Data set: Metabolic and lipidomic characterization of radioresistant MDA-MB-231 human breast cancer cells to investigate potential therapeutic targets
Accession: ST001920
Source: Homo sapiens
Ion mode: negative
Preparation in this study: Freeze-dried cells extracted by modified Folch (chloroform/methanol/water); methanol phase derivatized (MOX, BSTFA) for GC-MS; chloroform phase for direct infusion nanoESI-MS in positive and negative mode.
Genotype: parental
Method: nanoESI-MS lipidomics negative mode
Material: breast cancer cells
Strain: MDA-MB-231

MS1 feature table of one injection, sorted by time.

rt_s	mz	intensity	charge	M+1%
70	636.4	2.0e3	-	-
70	508.1	2.0e3	-	-
70	591.1	3.4e3	-	-
70	610.2	5.2e3	-	-
70	606.9	4.2e3	-	-
70	550.2	3.6e3	-	-
70	1066.1	2.4e3	-	-
70	775.5	2.3e3	-	-
70	1038.9	2.1e3	-	-
70	621.3	1.9e3	-	-
71	886.9	3.2e3	-	-
71	595.6	2.9e3	-	-
71	1064.8	2.2e3	-	-
71	552.6	2.1e3	-	-
71	1063.9	2.0e3	-	-
71	623.3	2.0e3	-	-
71	553.2	1.9e3	-	-
71	568.2	5.3e3	-	-
71	540.2	3.3e3	-	-
71	630.9	2.7e3	-	-
71	634.1	2.6e3	-	-
71	1040.9	2.2e3	-	-
71	597.6	2.2e3	-	-
71	749.6	2.1e3	-	-
71	721.6	2.0e3	-	-
71	807.8	4.8e3	-	-
71	746.5	2.4e3	-	-
71	579.9	2.4e3	-	-
71	1066.5	2.3e3	-	-
71	777.5	2.1e3	-	-
71	814.6	2.0e3	-	-
71	608.3	5.2e3	-	-
71	784.7	3.4e3	-	-
71	776.6	2.5e3	1	80
71	766.5	2.1e3	-	-
71	1060.4	1.9e3	-	-
71	1068.0	1.9e3	-	-
71	859.6	1.9e3	-	-
71	596.5	5.1e3	1	60
71	534.1	3.1e3	-	-
71	774.5	2.6e3	-	-
71	861.3	2.0e3	-	-
71	635.2	1.9e3	-	-
71	590.1	4.2e3	-	-
71	888.6	3.6e3	-	-
71	591.1	3.4e3	-	-
71	606.3	3.1e3	-	-
71	834.5	3.0e3	-	-
71	632.7	2.8e3	-	-
71	750.5	2.7e3	-	-
71	761.5	4.8e3	-	-
71	508.4	2.7e3	-	-
71	579.0	2.4e3	-	-
71	747.1	2.3e3	-	-
71	1036.6	2.1e3	1	76
71	626.4	2.0e3	-	-
71	1063.6	2.0e3	-	-
71	745.6	1.9e3	-	-
71	838.7	1.9e3	-	-
72	560.4	3.9e3	-	-
72	578.6	3.2e3	-	-
72	861.8	2.5e3	-	-
72	569.4	2.4e3	1	52
72	1042.7	2.0e3	1	72
72	1013.5	2.0e3	-	-
72	816.5	1.9e3	-	-
72	885.3	4.8e3	-	-
72	534.4	4.1e3	-	-
72	640.2	2.6e3	-	-
72	883.6	2.3e3	-	-
72	595.7	2.3e3	-	-
72	533.1	2.3e3	-	-
72	732.4	2.1e3	-	-
72	612.8	5.0e3	-	-
72	538.1	4.7e3	-	-
72	588.0	4.7e3	-	-
72	819.5	2.7e3	1	83
72	783.8	2.6e3	-	-
72	1062.6	2.0e3	-	-
72	834.7	2.0e3	-	-
72	747.6	5.0e3	-	-
72	576.1	3.4e3	-	-
72	889.6	2.7e3	-	-
72	837.5	2.1e3	-	-
72	1068.5	2.0e3	-	-
72	570.4	2.0e3	-	-
72	598.9	1.9e3	-	-
72	636.0	1.9e3	-	-
72	595.3	5.1e3	-	-
72	805.6	3.2e3	-	-
72	832.2	2.5e3	-	-
72	655.2	2.3e3	-	-
72	512.1	2.2e3	-	-
72	1065.8	1.9e3	-	-
72	808.1	4.3e3	-	-
72	613.0	3.9e3	-	-
72	576.0	3.5e3	-	-
72	577.7	3.1e3	-	-
72	593.6	2.8e3	-	-
72	635.0	2.4e3	-	-
72	508.1	2.0e3	-	-
72	608.7	5.1e3	-	-
72	807.7	4.7e3	-	-
72	835.6	4.5e3	1	59
72	836.6	3.9e3	-	-
72	804.5	2.5e3	-	-
72	749.6	2.4e3	-	-
72	550.6	2.2e3	-	-
72	1064.3	2.0e3	-	-
72	641.2	1.9e3	-	-
72	511.8	1.9e3	-	-
73	861.6	3.5e3	1	65
73	580.2	3.5e3	-	-
73	617.2	2.9e3	-	-
73	580.9	2.4e3	-	-
73	644.1	2.0e3	1	63
73	587.5	4.5e3	-	-
73	607.3	3.2e3	-	-
73	790.3	2.7e3	-	-
73	831.8	2.5e3	-	-
73	1064.1	1.9e3	-	-
73	610.0	5.2e3	-	-
73	807.2	3.8e3	-	-
73	642.1	2.3e3	1	63
73	778.6	2.1e3	-	-
73	775.8	2.0e3	-	-
73	830.3	1.9e3	-	-
73	835.6	4.3e3	-	-
73	616.3	4.0e3	-	-
73	790.5	3.4e3	-	-
73	510.7	3.0e3	-	-
73	722.6	2.8e3	-	-
73	596.4	3.9e3	-	-
73	614.3	3.2e3	-	-
73	632.2	2.8e3	-	-
73	805.7	2.6e3	-	-
73	624.1	2.3e3	-	-
73	1041.6	1.9e3	-	-
73	758.3	3.4e3	-	-
73	509.6	3.0e3	-	-
73	1038.7	2.2e3	-	-
73	816.3	2.1e3	-	-
73	630.3	2.1e3	-	-
73	620.9	2.0e3	-	-
73	619.2	1.9e3	-	-
73	718.6	3.8e3	-	-
73	550.0	3.3e3	-	-
73	550.4	3.1e3	-	-
73	806.9	2.9e3	-	-
73	599.6	2.5e3	-	-
73	883.5	2.2e3	-	-
73	791.5	2.2e3	-	-
73	649.1	2.1e3	-	-
73	511.0	4.1e3	-	-
73	761.8	3.7e3	-	-
73	598.2	2.9e3	-	-
73	613.5	2.5e3	-	-
73	648.0	1.9e3	-	-
74	559.2	4.8e3	-	-
74	612.0	4.3e3	-	-
74	507.1	2.1e3	-	-
74	836.8	2.1e3	-	-
74	758.5	3.4e3	-	-
74	484.2	1.9e3	-	-
74	832.7	1.9e3	-	-
74	556.8	3.8e3	-	-
74	590.9	2.9e3	-	-
74	805.6	2.9e3	-	-
74	549.1	2.5e3	-	-
74	551.8	2.3e3	-	-
74	539.1	4.6e3	-	-
74	818.5	3.1e3	-	-
74	508.3	2.6e3	-	-
74	746.5	2.3e3	-	-
74	616.1	4.8e3	-	-
74	538.0	4.7e3	-	-
74	789.5	4.7e3	-	-
74	580.2	3.8e3	-	-
74	618.1	3.0e3	-	-
74	578.9	2.1e3	-	-
74	642.3	1.9e3	-	-
74	622.5	1.9e3	-	-
74	568.2	4.9e3	-	-
74	595.2	4.8e3	-	-
74	558.3	3.8e3	-	-
74	606.5	3.0e3	-	-
74	557.6	2.2e3	-	-
74	812.7	2.0e3	-	-
74	721.6	1.9e3	-	-
74	593.0	3.1e3	-	-
74	558.0	2.9e3	-	-
74	606.3	2.6e3	-	-
74	837.6	2.3e3	-	-
74	807.3	3.8e3	-	-
74	774.5	2.4e3	-	-
74	636.0	1.9e3	-	-
75	592.3	4.2e3	-	-
75	639.8	2.4e3	-	-
75	746.6	2.2e3	-	-
75	618.9	2.1e3	-	-
75	811.2	2.0e3	-	-
75	833.2	2.0e3	-	-
75	624.1	1.9e3	-	-
75	567.0	3.8e3	-	-
75	718.6	3.4e3	-	-
75	805.5	3.2e3	-	-
75	776.6	2.7e3	-	-
75	812.5	2.4e3	-	-
75	622.0	2.1e3	-	-
75	559.8	3.7e3	-	-
75	510.3	3.3e3	-	-
75	833.4	2.8e3	-	-
75	510.6	2.5e3	-	-
75	640.2	2.4e3	-	-
75	1067.5	2.0e3	-	-
75	887.6	4.9e3	-	-
75	613.2	4.1e3	-	-
75	593.2	3.1e3	-	-
75	551.1	3.0e3	-	-
75	1039.6	2.4e3	-	-
75	750.5	2.3e3	1	70
75	630.1	2.1e3	-	-
75	836.2	2.0e3	-	-
75	857.7	2.1e3	-	-
75	722.5	2.0e3	-	-
75	656.2	1.9e3	-	-
75	835.6	4.4e3	1	71
75	808.9	3.4e3	-	-
75	783.5	3.0e3	-	-
75	512.1	2.3e3	-	-
75	549.0	2.0e3	-	-
75	748.6	4.8e3	1	37
75	790.4	3.2e3	-	-
75	598.3	2.6e3	-	-
75	510.5	2.5e3	-	-
75	783.7	2.4e3	-	-
75	745.7	2.3e3	-	-
75	577.0	2.2e3	-	-
75	804.7	2.1e3	-	-
75	804.4	2.1e3	-	-
75	589.7	3.0e3	-	-
76	809.8	3.0e3	-	-
76	775.7	2.7e3	-	-
76	811.6	2.5e3	-	-
76	598.7	2.0e3	-	-
76	886.6	4.3e3	-	-
76	611.8	4.0e3	-	-
76	617.0	2.9e3	-	-
76	600.2	2.6e3	1	60
76	809.5	2.6e3	-	-
76	626.0	2.1e3	-	-
76	641.0	2.0e3	-	-
76	508.6	3.8e3	-	-
76	596.5	3.8e3	-	-
76	538.7	3.4e3	-	-
76	582.1	3.4e3	-	-
76	559.8	3.3e3	-	-
76	1066.4	2.7e3	-	-
76	637.2	2.2e3	-	-
76	732.3	1.9e3	-	-
76	552.2	3.4e3	-	-
76	569.1	2.3e3	-	-
76	838.5	2.0e3	1	52
76	511.2	4.1e3	-	-
76	806.4	2.9e3	-	-
76	831.5	2.6e3	-	-
76	591.7	2.4e3	-	-
76	1063.1	2.3e3	-	-
76	1038.4	2.1e3	-	-
76	560.5	4.1e3	-	-
76	557.1	3.9e3	-	-
76	759.0	2.9e3	-	-
76	550.7	2.5e3	-	-
76	623.2	2.2e3	-	-
76	777.5	2.0e3	-	-
76	560.4	3.8e3	-	-
76	864.8	3.6e3	-	-
76	861.6	3.4e3	-	-
76	642.2	2.5e3	-	-
76	1060.8	2.3e3	-	-
76	634.3	2.2e3	-	-
77	615.9	4.9e3	-	-
77	596.2	4.8e3	1	50
77	583.3	4.7e3	-	-
77	614.2	3.4e3	-	-
77	784.2	3.3e3	-	-
77	590.5	2.8e3	-	-
77	790.1	2.6e3	-	-
77	1065.2	2.3e3	-	-
77	1066.7	2.2e3	-	-
77	620.2	2.0e3	-	-
77	540.2	3.2e3	-	-
77	719.7	2.8e3	-	-
77	533.2	2.5e3	-	-
77	576.1	2.5e3	-	-
77	640.1	2.4e3	-	-
77	886.7	3.9e3	-	-
77	618.2	2.8e3	-	-
77	911.6	2.1e3	-	-
77	778.5	2.0e3	-	-
77	864.6	2.7e3	-	-
77	625.9	2.5e3	-	-
77	1064.9	2.4e3	-	-
77	581.3	2.3e3	-	-
77	635.9	2.2e3	-	-
77	631.9	2.1e3	-	-
77	818.5	3.4e3	-	-
77	832.5	2.2e3	-	-
77	636.1	2.1e3	-	-
77	761.2	5.0e3	-	-
77	808.5	3.4e3	-	-
77	889.6	3.1e3	-	-
77	533.4	3.0e3	-	-
77	838.5	2.0e3	1	60
77	616.0	4.5e3	-	-
77	609.5	3.9e3	-	-
77	819.5	3.1e3	-	-
77	534.2	2.9e3	-	-
77	776.5	2.2e3	-	-
77	722.7	2.1e3	-	-
77	747.3	4.0e3	-	-
77	1059.1	2.1e3	-	-
77	775.7	2.1e3	-	-
77	865.6	2.1e3	-	-
77	859.6	2.0e3	-	-
77	624.1	2.0e3	-	-
77	764.5	1.9e3	-	-
77	1060.4	1.9e3	1	84
78	590.4	4.1e3	-	-
78	759.5	3.9e3	-	-
78	633.1	2.6e3	-	-
78	783.6	2.3e3	-	-
78	747.9	4.3e3	-	-
78	567.3	4.2e3	-	-
78	888.8	3.8e3	-	-
78	576.1	3.4e3	-	-
78	579.5	2.7e3	-	-
78	718.8	2.7e3	-	-
78	552.1	2.6e3	-	-
78	1068.3	2.1e3	-	-
78	812.3	2.1e3	-	-
78	831.4	2.0e3	-	-
78	612.4	4.6e3	-	-
78	606.9	4.5e3	-	-
78	762.1	2.1e3	-	-
78	1062.5	2.0e3	-	-
78	750.4	2.0e3	1	63
78	805.4	3.4e3	-	-
78	818.5	3.4e3	-	-
78	597.2	2.9e3	-	-
78	1038.5	2.3e3	-	-
78	598.2	2.8e3	-	-
78	862.7	2.3e3	-	-
78	630.1	2.1e3	-	-
78	588.1	4.9e3	-	-
78	588.2	4.9e3	-	-
78	577.5	3.2e3	-	-
78	600.1	2.5e3	-	-
78	1040.6	2.5e3	-	-
78	634.4	2.3e3	-	-
78	766.6	2.3e3	1	54
78	816.6	1.9e3	-	-
78	789.6	4.6e3	-	-
78	616.2	3.9e3	-	-
78	835.3	3.5e3	-	-
78	592.8	2.3e3	-	-
78	538.3	5.0e3	-	-
78	577.9	3.9e3	-	-
78	598.2	3.6e3	-	-
78	1041.9	2.5e3	-	-
78	1065.7	2.3e3	-	-
78	883.8	2.0e3	1	74
78	622.3	1.9e3	-	-
78	637.1	1.9e3	-	-
79	584.1	5.1e3	-	-
79	576.1	3.3e3	-	-
79	1067.7	3.0e3	-	-
79	832.2	2.5e3	-	-
79	776.6	2.4e3	-	-
79	812.4	2.2e3	-	-
79	608.7	5.2e3	-	-
79	790.5	3.5e3	-	-
79	836.6	3.4e3	-	-
79	567.5	3.0e3	-	-
79	540.3	2.8e3	-	-
79	838.5	2.3e3	-	-
79	766.7	2.1e3	-	-
79	857.5	1.9e3	1	58
79	568.2	5.0e3	-	-
79	588.9	3.4e3	-	-
79	719.6	3.3e3	1	42
79	861.6	3.3e3	-	-
79	640.0	2.7e3	-	-
79	577.3	2.6e3	-	-
79	773.5	2.1e3	1	77
79	816.3	1.9e3	-	-
79	511.0	4.3e3	-	-
79	590.2	3.7e3	-	-
79	747.8	3.6e3	-	-
79	558.1	3.3e3	-	-
